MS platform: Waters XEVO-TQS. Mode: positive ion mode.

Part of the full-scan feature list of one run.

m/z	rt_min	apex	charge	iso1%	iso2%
488.133	12.29	8.2e6	-	-	-
606.552	12.29	8.1e6	-	-	-
539.982	12.34	1.0e7	-	-	-
584.853	12.34	9.3e6	-	-	-
489.669	12.34	9.0e6	-	-	-
430.201	12.34	8.3e6	-	-	-
570.131	12.34	7.7e6	-	-	-
180.599	12.39	1.4e7	-	-	-
555.024	12.39	7.5e6	-	-	-
599.127	12.39	7.1e6	-	-	-
473.922	12.44	9.8e6	-	-	-
488.005	12.44	8.9e6	-	-	-
239.754	12.44	8.7e6	-	-	-
430.265	12.60	8.4e6	-	-	-
140.329	12.66	1.2e7	-	-	-
753.770	12.66	8.1e6	-	-	-
181.239	12.71	1.6e7	-	-	-
139.561	12.71	1.4e7	-	-	-
518.154	12.71	8.5e6	-	-	-
516.746	12.71	7.6e6	-	-	-
181.303	12.76	1.3e7	-	-	-
528.588	12.76	1.1e7	-	-	-
496.134	12.76	9.5e6	-	-	-
578.708	12.81	9.9e6	-	-	-
540.686	12.87	1.1e7	-	-	-
539.982	12.87	9.5e6	-	-	-
797.935	12.87	8.6e6	-	-	-
583.893	12.92	8.7e6	-	-	-
583.957	12.92	7.8e6	-	-	-
528.076	13.02	9.3e6	-	-	-
387.824	13.08	8.9e6	-	-	-
584.021	13.13	9.5e6	-	-	-
326.626	13.13	9.3e6	-	-	-
570.131	13.13	7.8e6	-	-	-
628.507	13.18	9.8e6	-	-	-
666.656	13.18	7.8e6	-	-	-
430.329	13.24	9.9e6	-	-	-
798.511	13.24	8.7e6	-	-	-
488.069	13.24	7.2e6	-	-	-
518.090	13.29	8.4e6	-	-	-
622.682	13.29	7.7e6	-	-	-
540.558	13.34	1.3e7	-	-	-
334.820	13.34	9.1e6	-	-	-
540.814	13.34	9.0e6	-	-	-
628.123	13.39	8.3e6	-	-	-
628.635	13.39	7.4e6	-	-	-
628.379	13.45	9.5e6	-	-	-
474.050	13.50	9.1e6	-	-	-
460.543	13.50	8.7e6	-	-	-
430.201	13.50	8.3e6	-	-	-
599.063	13.50	8.1e6	-	-	-
628.571	13.55	8.5e6	-	-	-
517.898	13.55	7.6e6	-	-	-
606.488	13.60	1.0e7	-	-	-
584.789	13.60	9.0e6	-	-	-
752.362	13.71	9.1e6	-	-	-
583.957	13.71	9.0e6	-	-	-
496.134	13.71	7.3e6	-	-	-
562.065	13.76	1.1e7	-	-	-
430.393	13.76	1.1e7	-	-	-
797.999	13.76	1.0e7	-	-	-
606.232	13.76	9.9e6	-	-	-
487.941	13.76	8.8e6	-	-	-
583.893	13.76	8.0e6	-	-	-
584.021	13.82	9.1e6	-	-	-
516.682	13.82	8.9e6	-	-	-
240.586	13.92	8.4e6	-	-	-
325.921	13.97	9.0e6	-	-	-
628.123	14.03	7.8e6	-	-	-
628.827	14.08	9.9e6	-	-	-
518.154	14.08	9.7e6	-	-	-
430.201	14.08	9.3e6	-	-	-
562.065	14.13	8.0e6	-	-	-
599.255	14.13	7.3e6	-	-	-
628.315	14.18	8.8e6	-	-	-
528.652	14.18	8.1e6	-	-	-
528.140	14.24	9.6e6	-	-	-
540.750	14.24	8.5e6	-	-	-
541.006	14.24	7.7e6	-	-	-
562.001	14.29	9.2e6	-	-	-
540.814	14.34	8.6e6	-	-	-
562.642	14.34	8.2e6	-	-	-
598.871	14.40	8.0e6	-	-	-
578.708	14.40	7.5e6	-	-	-
798.575	14.40	7.2e6	-	-	-
584.981	14.45	8.5e6	-	-	-
711.334	14.45	8.0e6	-	-	-
430.265	14.50	8.5e6	-	-	-
709.477	14.50	7.8e6	-	-	-
583.893	14.55	8.2e6	-	-	-
496.070	14.55	7.8e6	-	-	-
540.878	14.55	7.6e6	-	-	-
622.682	14.66	1.0e7	-	-	-
628.699	14.71	9.3e6	-	-	-
798.255	14.76	1.0e7	-	-	-
583.957	14.76	8.1e6	-	-	-
528.716	14.76	7.5e6	-	-	-
